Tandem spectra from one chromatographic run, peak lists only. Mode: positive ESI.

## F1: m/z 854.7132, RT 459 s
{"mass_to_charge": [854.7136, 838.6457, 836.6966, 836.6703, 836.6379, 796.6439, 794.6315, 794.5320, 794.4982, 778.6663, 778.6394, 692.6364, 681.6043, 674.6255, 656.6402, 656.6149, 655.6224, 616.6365, 616.5901, 264.2693, 184.0776, 59.0676], "rel": [999, 20, 84, 20, 10, 19, 29, 10, 19, 163, 100, 72, 18, 62, 44, 9, 26, 25, 59, 6, 75, 13]}

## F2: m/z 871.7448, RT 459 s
{"mass_to_charge": [826.6791, 813.6824, 808.6563, 788.6138, 784.6689, 766.6488, 686.6153, 646.6089, 184.0737], "rel": [31, 999, 112, 215, 45, 39, 130, 32, 225]}

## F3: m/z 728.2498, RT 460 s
{"mass_to_charge": [710.5729, 710.5442, 587.5399, 464.3237, 462.2977, 390.2786, 339.2894, 305.2850], "rel": [42, 65, 324, 38, 113, 565, 999, 46]}

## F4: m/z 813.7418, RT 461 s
{"mass_to_charge": [811.0886, 795.6743, 444.2874, 184.9619, 184.0738, 125.0006], "rel": [108, 241, 37, 36, 999, 83]}

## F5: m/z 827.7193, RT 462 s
{"mass_to_charge": [809.6664, 665.6246, 647.6160, 646.6125, 631.6204, 629.6048, 628.6026, 617.6052, 265.2722, 264.2692], "rel": [999, 47, 451, 82, 57, 374, 74, 79, 75, 114]}

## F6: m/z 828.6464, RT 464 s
{"mass_to_charge": [811.6863, 810.6702, 809.6653, 793.6718, 768.5203, 666.6363, 648.6214, 647.6149, 646.6151, 630.6085, 629.6042, 628.6021, 618.6077, 265.2716, 264.2677, 184.0728], "rel": [53, 999, 31, 45, 121, 96, 314, 80, 35, 229, 62, 34, 34, 52, 57, 97]}

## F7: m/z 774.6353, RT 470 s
{"mass_to_charge": [774.6315, 772.1595, 633.5797, 184.0737], "rel": [999, 8, 110, 234]}

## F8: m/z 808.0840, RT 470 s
{"mass_to_charge": [806.0728, 667.6106, 667.5894, 666.6312, 666.5766, 646.6138, 630.6072, 628.6012, 616.6019, 447.3461, 446.3425, 419.3527, 417.3334, 416.3254, 415.3194, 393.2936, 392.2912, 388.2860, 362.2725, 262.2542, 250.2532, 184.0728], "rel": [83, 35, 108, 42, 135, 351, 204, 999, 161, 40, 42, 51, 70, 310, 169, 123, 131, 56, 38, 347, 41, 80]}

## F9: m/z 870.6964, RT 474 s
{"mass_to_charge": [835.7153, 835.6855, 812.6862, 811.6871, 810.6399, 794.6995, 794.6660, 794.6283, 793.6754, 783.5786, 685.6068, 650.6402, 632.6255, 631.6265, 631.5974, 614.6176, 264.2669, 184.0748, 59.0636], "rel": [49, 56, 425, 93, 63, 106, 490, 60, 220, 80, 999, 266, 343, 48, 52, 77, 95, 380, 112]}

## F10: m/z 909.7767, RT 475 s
{"mass_to_charge": [909.7841, 849.6380, 810.6784, 792.6686, 648.6308, 630.6176, 612.6122, 493.3754, 492.3705, 491.3601, 264.2684, 262.2549], "rel": [581, 101, 475, 999, 57, 440, 130, 52, 40, 60, 69, 85]}

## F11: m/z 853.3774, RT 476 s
{"mass_to_charge": [853.3736, 850.6625, 836.6999, 835.6860, 818.6797, 794.5975, 794.5641, 793.6810, 735.2992, 712.6297, 674.6484, 673.6323, 672.6336, 656.6772, 656.6379, 655.6220, 643.6181, 638.6360, 638.6110, 523.1732, 477.2258, 459.2174, 459.1913, 395.2356, 377.1649, 365.2271, 359.1326, 341.1307, 277.1630, 264.2671, 263.0974, 263.0815, 262.2542, 185.0772, 184.0729, 119.0865], "rel": [999, 10, 166, 78, 140, 12, 11, 6, 6, 7, 13, 15, 6, 8, 53, 13, 6, 12, 15, 16, 10, 24, 11, 34, 5, 9, 5, 33, 11, 22, 5, 13, 9, 6, 29, 14]}

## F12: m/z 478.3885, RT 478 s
{"mass_to_charge": [478.3826, 88.1135], "rel": [835, 999]}

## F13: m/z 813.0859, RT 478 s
{"mass_to_charge": [794.6758, 651.6456, 650.6414, 633.6352, 632.6310, 614.6188, 284.2955, 184.0733], "rel": [169, 111, 999, 74, 856, 57, 68, 207]}

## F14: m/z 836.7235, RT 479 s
{"mass_to_charge": [818.6848, 777.5946, 674.6385, 656.6302, 653.6027, 638.6223, 264.2683, 262.2529], "rel": [999, 259, 58, 471, 127, 124, 74, 94]}

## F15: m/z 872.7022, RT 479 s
{"mass_to_charge": [872.7098, 814.6851, 687.6268, 184.0740], "rel": [999, 171, 779, 102]}

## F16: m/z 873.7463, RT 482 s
{"mass_to_charge": [815.6971, 688.6310, 687.6263, 184.0726], "rel": [999, 764, 68, 251]}

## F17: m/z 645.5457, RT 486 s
{"mass_to_charge": [645.5423, 628.5453, 627.5395, 627.5037, 362.2781, 361.2823, 361.2618, 343.2602, 341.3058, 287.2357, 278.2872, 269.2287, 269.2147, 265.2731, 264.2696, 259.2408, 259.2134, 243.2155, 203.1981, 203.1810, 199.1474, 189.1631, 185.1363, 177.1084, 161.1291, 147.1116, 133.0839], "rel": [999, 9, 60, 14, 16, 13, 28, 13, 193, 131, 18, 44, 9, 19, 39, 9, 18, 8, 8, 13, 23, 22, 10, 10, 7, 7, 8]}

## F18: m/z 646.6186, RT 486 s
{"mass_to_charge": [629.5488, 628.6033, 611.5420, 610.5880, 361.2722, 287.2371, 282.2802, 269.2285, 264.2694, 262.2527, 203.1828], "rel": [281, 999, 142, 91, 87, 117, 32, 64, 189, 219, 38]}

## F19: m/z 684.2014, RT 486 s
{"mass_to_charge": [684.2023, 489.0665, 429.0908, 400.9872, 400.9597, 355.0927, 355.0725, 341.0463, 341.0207, 295.1048, 281.0480, 266.9962, 221.0815, 207.0353, 147.0627, 73.0502], "rel": [999, 12, 298, 23, 11, 10, 151, 10, 135, 24, 44, 58, 58, 40, 11, 11]}

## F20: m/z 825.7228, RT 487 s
{"mass_to_charge": [807.6898, 684.5969, 663.6508, 645.6356, 644.6339, 627.6273, 265.2715, 264.2674], "rel": [999, 158, 45, 386, 55, 116, 53, 111]}

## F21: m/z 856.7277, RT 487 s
{"mass_to_charge": [856.7175, 838.7037, 780.6732, 694.6639, 677.6089, 676.6519, 675.6466, 674.6459, 659.5969, 658.6377, 657.6371, 646.6382, 618.6200, 423.3846, 395.3535, 339.2893, 293.3026, 265.2724, 264.2709], "rel": [999, 897, 92, 68, 80, 275, 77, 31, 267, 236, 66, 33, 38, 39, 93, 81, 27, 31, 41]}

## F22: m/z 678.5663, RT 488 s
{"mass_to_charge": [678.5635, 661.5352, 601.5164, 573.4877, 409.3323, 407.3155, 405.3040, 383.3148, 381.2997, 379.2862, 263.2373], "rel": [999, 65, 23, 428, 25, 436, 29, 22, 332, 38, 25]}

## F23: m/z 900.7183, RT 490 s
{"mass_to_charge": [900.7170, 842.6616, 813.6956, 715.6595, 184.0740], "rel": [273, 999, 32, 40, 92]}

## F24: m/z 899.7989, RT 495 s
{"mass_to_charge": [899.7970, 812.6935, 794.6841, 650.6407, 632.6314, 614.6205, 264.2684, 88.1134], "rel": [999, 331, 627, 42, 220, 44, 62, 40]}

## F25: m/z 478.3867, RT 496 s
{"mass_to_charge": [478.3872, 88.1146], "rel": [724, 999]}

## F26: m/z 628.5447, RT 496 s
{"mass_to_charge": [628.5464, 593.5740, 593.5225, 551.5021, 550.6365, 523.4718, 495.4569, 495.4327, 467.4029, 439.3728, 411.3446, 383.3188, 355.2839, 354.1425, 341.3065, 211.2088], "rel": [999, 22, 30, 157, 29, 164, 25, 26, 150, 49, 124, 221, 698, 22, 28, 39]}

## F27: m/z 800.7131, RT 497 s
{"mass_to_charge": [798.1135, 794.6828, 782.6879, 782.6402, 685.6068, 659.5967, 638.6419, 632.6321, 620.6318, 616.6482, 614.6382, 614.6223, 602.6061, 602.5747, 467.3806, 397.3649, 354.3734, 284.2924, 264.2731, 184.0732], "rel": [31, 132, 77, 135, 33, 771, 999, 49, 829, 38, 31, 41, 59, 40, 35, 37, 35, 38, 75, 550]}

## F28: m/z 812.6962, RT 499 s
{"mass_to_charge": [812.6923, 796.5316, 794.6817, 650.6415, 632.6299, 616.6362, 614.6199, 602.6210, 368.3882, 282.2791, 264.2680, 252.2686], "rel": [190, 41, 999, 145, 655, 89, 303, 77, 39, 68, 187, 52]}

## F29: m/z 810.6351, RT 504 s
{"mass_to_charge": [810.6332, 792.6638, 751.5253, 669.6138, 648.6257, 630.6171, 627.5324, 612.6052, 542.3611, 423.3824, 421.3672, 419.3521, 395.3536, 392.2921, 390.2769, 264.2678, 184.0731], "rel": [999, 143, 15, 121, 11, 62, 13, 16, 17, 11, 39, 233, 8, 95, 18, 34, 13]}

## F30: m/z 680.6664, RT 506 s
{"mass_to_charge": [663.5593, 663.4489, 603.5341, 575.5031, 547.4731, 435.3461, 409.3311, 407.3145, 383.3158, 381.3008, 265.2549], "rel": [34, 58, 74, 999, 93, 65, 729, 350, 298, 716, 30]}

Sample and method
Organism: Mus musculus
Study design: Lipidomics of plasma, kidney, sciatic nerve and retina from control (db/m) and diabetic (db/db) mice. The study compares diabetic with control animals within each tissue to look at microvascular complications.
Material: sciatic nerve
Genotype: db/m
Enos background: +/+
Health: control
Title: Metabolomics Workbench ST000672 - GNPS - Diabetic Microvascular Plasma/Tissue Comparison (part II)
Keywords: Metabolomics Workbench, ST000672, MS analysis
